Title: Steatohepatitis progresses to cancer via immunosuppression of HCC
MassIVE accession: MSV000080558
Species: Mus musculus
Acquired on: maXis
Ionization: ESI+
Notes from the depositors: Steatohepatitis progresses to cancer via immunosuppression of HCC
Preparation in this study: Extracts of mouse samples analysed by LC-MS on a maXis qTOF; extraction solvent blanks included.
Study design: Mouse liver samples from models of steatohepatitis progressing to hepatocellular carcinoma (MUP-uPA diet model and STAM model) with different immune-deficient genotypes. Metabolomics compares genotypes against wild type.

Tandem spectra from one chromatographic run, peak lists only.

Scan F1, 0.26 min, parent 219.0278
84.9573 7
90.9670 6
90.9768 7
127.0790 7
134.0174 8
135.9729 5
136.0779 7
150.0127 53
177.0676 9
186.0763 10
201.1216 4
219.0302 100

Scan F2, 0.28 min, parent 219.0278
84.0783 7
95.8998 10
128.0336 7
130.0841 6
134.9991 5
138.0932 5
140.9937 6
147.1063 12
148.0578 6
149.0728 7
160.0382 5
166.1240 10
171.0172 5
174.0180 10
177.0635 27
178.0698 5
186.1203 9
201.0912 13
202.1040 7
203.0441 7
208.0695 7
219.0297 100

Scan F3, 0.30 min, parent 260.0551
86.0940 5
96.0438 5
116.0679 6
129.0995 9
130.0521 6
130.0848 6
137.0418 6
138.0932 6
144.1055 17
145.1338 5
146.0271 6
147.1065 5
148.0654 6
171.0830 5
183.0708 6
200.9726 6
225.0945 8
241.1300 6
244.1182 9
250.1696 6
258.1835 8
260.0558 100

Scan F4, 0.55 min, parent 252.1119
86.0944 13
136.0636 74
137.0458 100
154.9527 12
168.0619 10
170.9176 7
177.0246 13
189.0503 15
192.0205 13
193.9800 12
199.9912 10
204.0913 11
206.9992 10
209.9808 11
211.0066 14
223.0182 17
226.1169 13
230.0121 9
233.1274 10
234.0740 14
234.9718 13
252.1097 22

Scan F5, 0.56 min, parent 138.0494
91.0587 33
94.0344 25
98.9730 59
101.0543 25
116.9820 16
119.0375 34
121.0428 30
134.9840 21
138.0507 100

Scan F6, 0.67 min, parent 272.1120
86.0939 17
98.9773 13
126.0659 7
133.0299 9
139.0460 10
140.0820 8
143.1081 9
171.0029 10
172.9595 9
183.0726 8
188.1203 11
200.9672 7
201.0262 10
222.0312 10
227.1428 8
228.9527 7
229.1176 6
229.9873 8
237.1206 10
243.0264 12
256.9958 8
272.1142 100

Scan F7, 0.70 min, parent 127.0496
80.9915 4
84.9579 28
96.0429 2
110.0221 14
116.9708 2
127.0486 100

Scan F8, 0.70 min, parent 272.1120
85.0829 8
112.0832 11
132.9601 9
141.9670 10
155.9839 11
167.0305 9
169.0992 10
172.0421 11
180.0709 12
186.0255 9
192.9788 8
193.0624 10
196.0286 8
201.0192 10
210.9240 13
219.0252 9
231.0010 8
231.0278 13
247.0493 9
249.0300 9
253.0516 9
272.1151 100

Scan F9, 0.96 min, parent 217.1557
84.9530 8
86.0928 10
111.9835 9
132.9600 28
138.0514 10
150.9668 8
155.9734 21
167.0135 9
173.0586 13
173.9874 35
174.9668 7
174.9935 17
177.0080 17
180.0668 9
191.9698 9
192.9806 34
199.0502 8
199.0955 9
199.1398 12
205.1465 9
209.0426 9
217.1569 100

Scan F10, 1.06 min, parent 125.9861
84.9591 100

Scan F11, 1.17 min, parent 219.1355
86.0948 46
87.0509 11
116.9847 18
119.0889 14
131.0027 13
132.1006 17
134.0629 15
150.9729 14
172.0419 11
173.0818 15
173.1286 32
173.9554 12
174.0601 12
175.9921 13
177.0100 15
178.9874 10
184.0415 10
191.0225 12
194.9428 21
201.1208 10
202.1325 9
219.1363 100

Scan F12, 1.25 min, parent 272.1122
109.0265 7
126.0290 11
126.0706 10
128.0827 6
139.0339 7
139.0887 11
154.0634 9
155.0126 8
159.0295 50
164.9857 9
165.0954 13
169.1380 8
173.0925 16
183.1172 15
210.0077 10
215.1404 11
238.1525 10
239.0255 9
252.9526 14
255.1490 17
272.1090 100

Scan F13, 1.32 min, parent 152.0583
132.9984 7
135.0318 10
136.0366 6
137.0327 7
140.9883 8
149.0272 8
152.0578 100

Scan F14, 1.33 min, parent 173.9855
82.0678 13
86.0943 21
111.9811 26
118.0779 14
126.0548 11
128.0322 14
129.0997 12
130.0888 11
130.9440 11
132.1012 11
132.9570 31
133.9614 11
142.9514 14
144.0802 14
147.9530 14
153.0109 15
153.9636 13
155.9724 25
163.0543 13
163.9890 12
167.1221 13
173.9868 100

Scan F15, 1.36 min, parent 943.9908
137.0433 7
159.0303 13
275.0720 4
383.1931 6
383.9980 5
456.2403 4
462.0776 6
484.2568 4
505.0252 4
507.1642 5
516.9752 5
558.9223 5
564.5680 4
573.9578 4
661.0618 4
666.9188 5
696.0438 4
740.9488 5
796.0714 4
852.4617 5
925.4803 6
943.9940 100

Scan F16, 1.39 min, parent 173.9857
84.9432 8
86.0963 8
112.9851 6
114.9478 8
126.0281 10
130.0877 8
132.9628 31
134.9628 9
136.0045 15
144.9743 12
148.9742 11
150.0172 8
150.9683 38
154.9694 6
155.9731 65
156.9417 9
156.9775 9
157.9837 12
160.0856 9
164.0547 11
165.0063 7
173.9848 100

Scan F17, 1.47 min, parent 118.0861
116.9886 11
117.0330 15
117.9646 10
118.0853 100

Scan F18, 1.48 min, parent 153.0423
110.0248 10
124.9728 8
124.9916 5
130.9639 3
131.9495 3
136.0145 3
136.0398 4
153.0400 100

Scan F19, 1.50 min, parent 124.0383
84.9565 6
114.0166 3
119.0180 7
124.0400 100

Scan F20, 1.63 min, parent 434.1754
122.0581 3
127.0880 5
169.0992 8
201.0708 7
209.0526 3
222.1613 3
230.1417 2
249.1516 3
272.1107 3
273.0978 4
275.0497 2
285.1693 4
323.1588 2
355.1959 3
356.0481 3
365.1696 2
392.1759 6
416.1734 2
416.7965 3
432.1893 4
432.2458 5
434.1693 100

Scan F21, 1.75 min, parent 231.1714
81.0672 4
84.0810 4
86.0952 93
87.0995 9
110.0722 4
130.1017 8
132.0983 4
156.0938 4
158.0902 4
160.0697 5
162.0596 4
170.1190 4
182.0838 7
184.0962 4
185.0966 7
187.1505 7
194.0773 3
210.1083 4
213.1009 7
215.1162 5
225.1357 6
231.1733 100

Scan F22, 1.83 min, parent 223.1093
84.0781 8
93.0560 6
110.0729 10
120.0822 89
121.0849 19
127.0177 7
129.1060 5
130.1058 6
143.1171 6
149.0637 5
154.1031 6
164.0638 6
166.0889 85
167.0941 9
175.0991 6
177.1051 42
178.1076 9
178.1301 6
200.1353 10
205.1006 8
216.1380 10
223.1101 100

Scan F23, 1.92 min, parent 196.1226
84.0822 5
85.9097 5
104.0544 8
111.9853 5
120.0817 100
126.0775 10
129.0350 5
129.0942 12
129.9957 5
130.0908 6
131.9723 5
135.0448 5
137.1101 5
155.9725 19
156.9724 5
170.0530 5
172.1224 6
173.1212 8
173.9886 13
178.0623 6
187.0474 5
196.1228 82

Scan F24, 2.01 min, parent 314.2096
86.0937 8
116.0693 70
136.0758 11
156.0753 6
171.1376 7
173.1312 20
185.1774 6
188.1015 7
193.1019 6
197.1316 24
198.1302 11
199.1436 7
201.1398 10
215.1401 99
216.1251 13
242.1823 6
268.2053 9
284.1682 7
285.0844 7
306.7047 9
312.1874 9
314.2114 100

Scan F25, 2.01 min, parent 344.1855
86.0941 93
116.0722 41
141.0997 16
178.0713 46
183.1167 29
185.0902 28
200.1397 93
201.1251 16
206.1294 16
212.1269 16
213.0993 20
216.1015 19
228.1355 80
229.1200 100
229.1570 25
230.1581 17
243.1170 17
259.1687 18
278.1777 18
325.1852 16
326.1729 19
342.2069 26

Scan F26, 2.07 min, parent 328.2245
115.0862 18
116.0686 60
169.0907 12
171.1099 15
187.1493 25
211.1459 14
213.1115 20
214.1355 17
215.1399 72
229.1551 17
233.0138 14
261.0123 19
261.0354 14
280.0008 18
295.0160 13
306.1462 14
308.0264 21
309.0121 24
326.0404 51
326.1886 18
326.2084 27
328.2267 100

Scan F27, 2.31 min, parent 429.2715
116.0708 99
147.1163 24
150.0793 43
161.0668 23
197.1342 28
203.0730 23
207.0721 28
213.1587 34
215.1343 37
217.1154 41
227.1300 20
229.0646 35
270.1858 22
286.2098 23
295.1133 29
314.2003 19
412.2019 20
427.1803 39
427.2131 20
427.2516 31
427.2697 34
429.2764 100

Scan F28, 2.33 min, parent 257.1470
86.0946 100
110.0697 25
120.0828 22
129.0601 17
155.0938 12
159.0895 12
163.0732 14
163.1148 14
166.0600 29
172.0773 12
213.1224 15
214.9922 40
217.0484 14
219.9309 16
229.1481 15
230.0525 16
232.9429 13
234.1231 18
249.1024 23
251.1483 20
253.7566 16
257.1464 51

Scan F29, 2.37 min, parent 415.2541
86.0945 15
116.0717 14
128.0681 17
132.1008 20
146.0643 13
169.1349 19
171.1114 28
185.1721 14
187.1100 30
199.1073 31
212.1107 14
215.1405 27
217.1581 18
227.1179 20
229.0866 17
240.1060 15
298.1803 31
299.1812 19
314.2055 18
371.0080 14
413.1209 15
415.2569 100

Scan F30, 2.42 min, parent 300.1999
86.0951 20
105.0557 20
132.0827 33
141.0681 30
143.0973 46
156.1037 47
159.0902 20
162.0665 19
169.0973 17
169.1337 17
176.0921 19
184.1486 16
193.1175 19
193.1388 69
202.1106 39
216.1202 41
242.0853 18
250.1580 38
272.1774 28
285.1264 32
298.1634 18
300.1996 100

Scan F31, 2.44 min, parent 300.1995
81.0663 10
84.0767 10
86.0949 24
110.0746 11
116.0689 21
130.0630 15
131.0018 12
140.1464 13
145.0487 26
150.0631 10
159.0638 15
159.0902 59
193.1412 52
197.1633 12
202.1093 24
216.1300 18
229.1599 16
250.1562 11
277.0840 15
278.7909 12
285.1281 32
300.2013 100

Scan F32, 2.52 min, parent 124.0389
80.0467 4
83.0573 3
94.0406 3
95.0855 3
113.9638 8
124.0379 100

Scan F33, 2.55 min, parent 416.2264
86.0968 44
114.0564 15
116.0684 16
130.0853 15
133.1000 17
136.0780 16
159.0655 16
171.0847 19
177.1065 15
189.1297 15
202.1104 26
216.1263 31
227.1032 16
233.0918 18
233.1503 16
241.1319 30
274.1142 17
276.1689 18
277.1481 15
300.1243 22
312.1050 15
416.2315 100

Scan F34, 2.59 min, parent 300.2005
102.0865 9
120.0780 11
121.1000 9
137.0953 10
140.9594 8
143.1183 12
173.0109 8
173.0833 8
193.1123 8
195.0668 8
202.1084 13
206.0704 10
206.1529 9
216.1180 10
239.2404 9
241.1010 7
249.1685 8
259.0799 9
263.1433 9
271.1040 11
294.1341 9
300.1997 100

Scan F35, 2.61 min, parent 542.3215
86.0933 17
200.1457 22
203.1043 43
204.1070 24
213.1595 24
215.1417 54
228.1357 36
229.1557 30
313.1847 28
328.1869 23
330.1670 50
341.2197 31
345.9096 17
357.2126 24
451.4848 17
498.4950 17
523.2142 21
539.2225 16
539.2954 25
540.1809 17
540.3157 29
542.3210 100

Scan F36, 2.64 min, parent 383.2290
86.0949 12
120.0803 23
127.0859 79
155.0839 100
155.1132 10
156.0833 19
198.0913 11
215.1471 15
221.0938 11
240.1724 21
268.1642 64
270.1832 9
286.1816 9
287.1811 10
306.2186 14
321.2014 10
364.2505 18
371.1994 9
381.1822 14
381.2039 16
381.2393 10
383.2328 62

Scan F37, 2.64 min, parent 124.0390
92.9447 8
107.0177 8
113.9597 6
119.0175 6
122.0120 6
124.0378 100

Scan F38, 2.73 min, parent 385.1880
86.0955 15
116.0708 19
123.0570 35
124.0563 4
127.0852 14
155.0824 15
157.0924 5
229.1520 6
231.1690 5
240.1744 7
263.1393 30
264.1440 5
268.1692 35
269.1670 7
271.1728 7
337.1498 5
349.2028 6
366.1559 5
383.1443 10
383.1920 9
383.2236 11
385.1873 100

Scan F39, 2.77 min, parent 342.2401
86.0945 55
116.0721 43
134.0941 24
135.0815 16
135.0992 15
153.1061 13
197.1292 12
199.1086 17
199.1838 11
211.1429 21
213.1228 17
213.1621 47
227.1735 17
229.1565 100
243.0860 12
279.1580 15
281.0869 19
282.1097 14
294.1846 21
332.6882 13
340.1850 33
342.2422 78

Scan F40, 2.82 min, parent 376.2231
86.0934 58
87.0973 14
116.0701 25
120.0829 16
175.1573 13
187.1093 20
202.1229 14
223.0744 13
226.1633 14
230.1297 18
233.0986 15
233.1672 27
243.1319 22
245.1884 15
260.1277 14
261.1609 15
262.1580 18
331.2175 13
335.1671 20
374.2039 16
374.2278 29
376.2179 100

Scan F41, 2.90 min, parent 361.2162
86.0956 100
110.0689 54
114.0521 13
136.0754 13
146.1177 20
154.0350 16
166.0616 24
197.1302 46
213.1252 47
215.1414 23
215.1669 16
229.1572 56
235.1290 18
295.2191 15
310.2127 13
318.0878 13
337.2074 14
338.2127 18
342.2003 14
342.2289 14
348.2044 15
359.1862 20

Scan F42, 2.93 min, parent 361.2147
86.0945 28
99.0439 22
102.0546 27
116.0727 40
117.0804 17
120.0790 42
183.0933 100
213.1199 31
215.1459 29
217.1344 27
227.1073 31
229.1531 21
230.1627 19
231.1025 17
241.1044 16
243.1105 21
245.1266 36
249.1112 23
263.1454 20
352.2127 24
359.1478 19
359.2042 21

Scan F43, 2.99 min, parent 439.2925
86.0942 20
116.0724 37
120.0822 21
129.1030 21
183.1485 17
193.1333 15
201.1298 21
210.0807 13
211.1469 100
213.1286 28
215.1474 14
217.0823 14
229.1508 20
231.1404 14
294.6967 15
324.2310 47
325.2314 14
326.2125 19
408.1736 13
430.7443 21
433.1309 14
439.2966 76

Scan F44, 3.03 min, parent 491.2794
86.0971 5
115.0219 5
129.1010 6
145.0614 98
157.0336 7
201.1230 8
213.1231 11
217.1273 5
228.1351 5
229.1193 6
229.1564 8
263.1416 69
264.1389 7
362.2137 6
399.1693 5
484.2834 5
488.2008 6
488.4220 5
488.9538 8
489.2300 9
489.2720 11
491.2792 100

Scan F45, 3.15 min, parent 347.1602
83.0809 15
99.0082 12
133.0293 18
145.1021 16
161.1389 14
177.1512 13
187.0896 14
190.1258 11
204.0663 12
205.0471 12
222.0853 17
228.9780 12
243.1115 14
270.0267 11
279.1470 13
283.1793 16
315.8175 11
322.1821 12
331.1991 11
337.6592 14
345.1535 15
347.1620 100

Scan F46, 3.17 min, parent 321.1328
86.0984 9
101.0679 8
120.0799 10
150.0948 9
154.0843 8
171.0642 8
172.0801 8
173.0255 12
193.1146 8
196.0960 24
198.0802 10
202.1160 11
219.1630 8
246.1385 28
247.1381 11
249.1386 9
301.1314 9
301.1604 17
302.1000 9
302.1588 9
319.1693 31
321.1325 100

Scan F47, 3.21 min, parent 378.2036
86.0941 10
149.0683 10
155.0038 9
171.1189 8
175.1509 10
213.0743 8
213.1642 11
226.0998 9
227.1340 9
229.1223 10
261.1624 9
263.1403 9
279.1454 8
279.1635 8
281.1502 30
311.1897 16
332.1745 9
353.6986 9
367.6988 8
376.1874 14
376.2201 12
378.2016 100

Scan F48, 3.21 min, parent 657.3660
120.0801 7
136.0740 6
167.0722 6
180.1034 9
187.1085 7
264.1723 5
303.1750 8
311.2286 6
347.1295 8
359.1197 6
396.1612 8
440.1000 6
450.2338 6
464.1511 6
503.2044 5
573.7466 6
600.2445 6
611.2894 7
650.3709 6
654.9376 6
655.3589 9
657.3736 100

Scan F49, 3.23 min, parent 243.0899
112.9951 5
120.0801 5
120.9410 7
128.0802 3
133.9398 7
145.0715 7
170.0778 5
172.0891 24
182.0843 8
183.1128 5
198.0651 11
198.1673 7
198.1957 5
201.0050 10
201.0430 9
211.1483 6
216.0826 17
221.1459 6
222.1048 11
231.0669 5
237.0390 7
243.0922 100

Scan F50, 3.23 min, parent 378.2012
86.0965 28
120.0817 33
124.0517 15
175.1233 18
180.9182 15
185.1638 17
193.7767 16
215.1259 15
218.9816 19
219.1498 19
225.1122 16
229.1583 18
243.0760 16
247.1443 16
253.2056 14
270.1305 18
320.7230 17
349.8213 15
359.2189 15
368.7364 15
376.1862 42
378.2043 100

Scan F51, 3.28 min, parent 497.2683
86.0955 10
120.0819 20
129.1011 27
133.1036 9
156.1014 19
173.0931 11
174.0314 8
183.1138 12
189.0869 10
199.0712 10
201.1251 100
229.1193 38
244.1277 8
270.1078 15
279.1701 9
344.1433 15
359.1677 8
407.2619 13
451.5268 9
488.7589 12
495.2087 12
497.2660 40

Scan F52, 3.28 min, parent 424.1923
120.0806 6
176.1413 8
180.1034 100
181.1006 8
197.1329 6
218.0500 10
254.0699 6
297.0991 7
303.1702 87
304.1711 11
305.1745 5
310.1780 6
321.0721 6
341.0762 6
349.0700 7
359.1276 13
377.1406 6
377.6672 6
408.2160 8
414.7036 5
422.2533 9
424.1944 9

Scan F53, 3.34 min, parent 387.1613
116.0688 3
124.0741 3
126.0931 5
147.1214 3
180.1025 100
181.1060 7
243.1487 3
245.1266 4
273.1261 8
274.1296 4
303.1210 3
303.1718 16
304.1764 6
305.1874 36
306.1966 10
307.1884 3
340.1814 3
348.1057 3
368.1464 5
385.1285 3
385.1662 5
385.2206 6

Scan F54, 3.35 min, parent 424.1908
86.0934 10
116.0703 8
119.0787 6
124.0739 11
134.1019 6
180.1029 59
181.1124 7
268.2128 6
277.1259 6
281.1355 7
283.1466 7
291.1961 8
303.1747 100
304.1774 8
323.6929 6
327.1352 8
361.1459 7
379.1654 7
406.1775 9
414.7339 10
422.2157 7
424.1902 73

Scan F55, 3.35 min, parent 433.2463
84.0416 23
120.0830 18
129.1069 24
143.1216 18
224.0634 13
229.0802 16
240.0766 13
253.0603 14
257.1216 13
263.1389 100
263.2064 14
293.0895 14
315.1878 20
329.2152 14
332.9473 13
350.1524 13
357.2401 15
385.6816 14
430.3148 14
431.1249 29
431.2170 17
433.2518 58

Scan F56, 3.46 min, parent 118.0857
85.9450 9
118.0866 100

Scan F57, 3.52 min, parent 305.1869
119.0875 13
138.0912 17
162.0650 13
166.0859 11
169.1041 13
180.1049 99
199.1456 14
205.0438 12
217.0973 12
219.1773 15
230.0598 12
241.0978 25
245.1589 11
246.1060 15
247.1020 14
251.1929 12
271.1185 12
272.1426 19
286.1702 13
294.1994 13
296.1255 12
305.1843 100

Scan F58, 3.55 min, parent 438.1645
165.1047 14
173.1316 13
197.1361 8
199.1540 9
213.1238 9
213.7600 9
229.1520 12
245.1685 10
269.1933 19
279.1153 8
326.2070 11
351.2315 10
369.2414 8
385.2402 7
387.2503 24
419.2245 9
420.1574 19
420.2368 11
421.2563 9
435.2247 8
436.2337 13
438.1624 100

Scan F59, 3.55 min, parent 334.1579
86.0955 27
130.0653 100
144.0828 24
171.1093 13
202.0858 19
205.0370 15
205.0981 17
210.0788 14
250.0983 15
259.1309 15
263.0560 15
275.0985 19
289.1863 15
290.1745 13
298.1931 14
299.2027 21
303.1673 13
315.0902 15
315.2055 17
332.1472 24
332.1764 28
332.2140 20

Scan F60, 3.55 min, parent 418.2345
152.0856 10
170.0401 10
177.1120 11
211.0488 13
213.1642 9
227.1148 20
249.1667 10
255.1075 14
258.1653 9
274.2113 10
283.1082 11
284.6870 10
321.1798 38
322.1940 9
329.1238 10
373.2147 16
398.1640 28
400.2170 10
405.7259 9
406.7439 9
416.2129 16
418.2293 100

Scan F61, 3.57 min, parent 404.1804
114.0566 9
116.0672 8
119.0856 13
147.0464 9
195.0844 8
202.1288 9
207.0316 8
228.0384 9
229.1564 100
230.1608 16
231.1610 9
271.0931 9
307.1292 11
311.1686 9
337.2156 8
339.2247 12
375.8015 9
386.1787 17
387.2595 14
396.7027 9
402.2144 9
404.1824 84

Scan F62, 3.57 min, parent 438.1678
104.0517 10
129.1043 14
183.1539 10
209.1301 13
211.1471 13
229.1581 10
253.1916 10
269.1950 12
271.2023 14
279.1130 9
307.1082 18
319.1376 9
326.2041 16
337.1960 10
387.2615 17
393.2877 13
403.2314 12
405.2574 13
420.2293 10
436.2067 11
436.2418 12
438.1643 100

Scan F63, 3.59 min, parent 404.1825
116.0688 6
133.1040 6
146.0616 9
177.1342 4
187.1107 6
202.1224 13
213.1221 4
217.1068 4
229.1562 100
230.1541 12
263.1706 5
287.1272 6
289.1150 9
307.1287 5
311.1909 4
330.7003 5
367.2278 4
369.2286 5
385.2350 5
386.1655 25
402.2097 5
404.1786 37
